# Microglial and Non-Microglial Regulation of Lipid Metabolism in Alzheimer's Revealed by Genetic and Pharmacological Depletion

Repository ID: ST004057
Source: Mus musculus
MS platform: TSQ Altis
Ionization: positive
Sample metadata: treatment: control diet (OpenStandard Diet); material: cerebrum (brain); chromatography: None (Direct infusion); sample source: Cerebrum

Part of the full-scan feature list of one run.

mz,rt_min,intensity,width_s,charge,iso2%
966.1,0.12,1.6e5,4,-,-
650.1,0.15,1.7e5,9,-,-
923.2,0.15,1.7e5,7,-,-
537.7,0.17,1.7e5,12,-,-
978.9,0.17,1.5e5,8,-,-
650.9,0.18,1.7e5,6,-,-
704.8,0.20,1.7e5,9,-,-
994.1,0.22,1.7e5,13,-,-
556.5,0.23,1.7e5,13,-,-
869.2,0.25,1.7e5,12,-,-
986.7,0.28,1.4e5,11,-,-
903.3,0.28,1.4e5,10,-,-
976.0,0.30,1.7e5,9,-,-
987.0,0.32,1.7e5,8,-,-
604.9,0.37,1.7e5,8,-,-
579.8,0.42,1.6e5,11,-,-
549.9,0.43,1.5e5,8,-,-
566.7,0.45,1.2e5,6,-,-
540.2,0.47,1.3e5,30,-,-
566.3,0.53,1.6e5,17,-,-
666.9,0.55,1.6e5,10,-,-
667.7,0.57,1.7e5,35,-,-
543.9,0.58,1.6e5,11,-,-
555.8,0.58,1.4e5,5,-,-
552.3,0.60,1.5e5,17,-,-
644.8,0.62,1.6e5,8,-,-
536.3,0.65,1.6e5,26,-,-
593.7,0.65,1.6e5,27,-,-
576.8,0.68,1.7e5,8,-,-
851.2,0.70,1.6e5,14,-,-
624.8,0.72,1.8e5,8,-,-
534.3,0.75,1.6e5,40,-,-
961.0,0.77,1.7e5,13,-,-
569.7,0.78,1.7e5,8,-,-
556.4,0.78,1.4e5,29,-,-
640.2,0.78,1.4e5,10,-,-
528.5,0.80,1.7e5,12,-,-
609.8,0.83,1.5e5,15,-,-
868.3,0.85,1.8e5,10,-,-
538.4,0.85,1.6e5,26,-,-
678.0,0.87,1.7e5,265,-,-
566.5,0.87,1.7e5,16,-,-
590.3,0.89,1.7e5,10,-,-
666.1,0.89,1.5e5,249,-,-
626.8,0.90,1.6e5,254,-,-
569.9,0.90,1.5e5,8,-,-
590.8,0.94,1.8e5,18,-,-
985.2,0.94,1.5e5,9,-,-
553.9,0.94,1.5e5,7,-,-
595.8,0.95,1.7e5,26,-,-
642.1,0.95,1.7e5,6,-,-
504.3,0.95,1.6e5,21,-,-
608.0,0.97,1.6e5,255,-,-
986.4,0.99,1.7e5,7,-,-
902.2,0.99,1.7e5,251,-,-
552.5,0.99,1.2e5,13,-,-
993.4,1.00,1.7e5,261,-,-
665.7,1.00,1.6e5,261,-,-
606.9,1.00,1.6e5,251,-,-
702.0,1.00,1.5e5,249,-,-
609.8,1.00,1.4e5,248,-,-
655.8,5.02,1.7e5,248,-,-
640.4,5.02,1.6e5,261,-,-
620.6,5.02,1.6e5,246,-,-
920.1,5.06,1.4e5,246,-,-
939.5,5.09,1.5e5,3,-,-
966.3,5.09,1.3e5,12,-,-
859.2,5.10,1.6e5,6,-,-
861.2,5.10,1.6e5,14,-,-
979.4,5.10,1.5e5,6,-,-
950.3,5.10,1.3e5,250,-,-
719.1,5.10,1.3e5,10,-,-
972.2,5.12,1.6e5,253,-,-
908.8,5.12,1.4e5,12,-,-
917.1,5.13,1.6e5,10,-,-
640.7,5.14,1.7e5,11,-,-
991.5,5.16,1.6e5,7,-,-
715.0,5.16,1.0e5,10,-,-
658.0,5.17,1.7e5,11,-,-
874.3,5.17,1.4e5,6,-,-
942.6,5.18,1.7e5,14,-,-
993.7,5.18,1.6e5,12,-,-
884.3,5.18,1.5e5,7,-,-
964.0,5.18,8.8e4,5,-,-
967.3,5.20,1.7e5,20,-,-
992.3,5.20,1.4e5,9,-,-
640.2,5.20,1.3e5,8,-,-
881.2,5.20,1.1e5,10,-,-
608.2,5.20,1.1e5,6,-,-
643.9,5.21,1.4e5,5,-,-
668.5,5.22,1.6e5,30,-,-
609.1,5.22,1.5e5,6,-,-
910.2,5.24,1.3e5,4,-,-
642.4,5.25,1.7e5,37,-,-
704.2,5.25,1.7e5,14,-,-
664.1,5.26,1.7e5,13,-,-
930.2,5.26,1.4e5,8,-,-
728.1,5.28,1.2e5,3,-,-
889.2,5.29,1.3e5,8,-,-
641.0,5.30,1.7e5,10,-,-
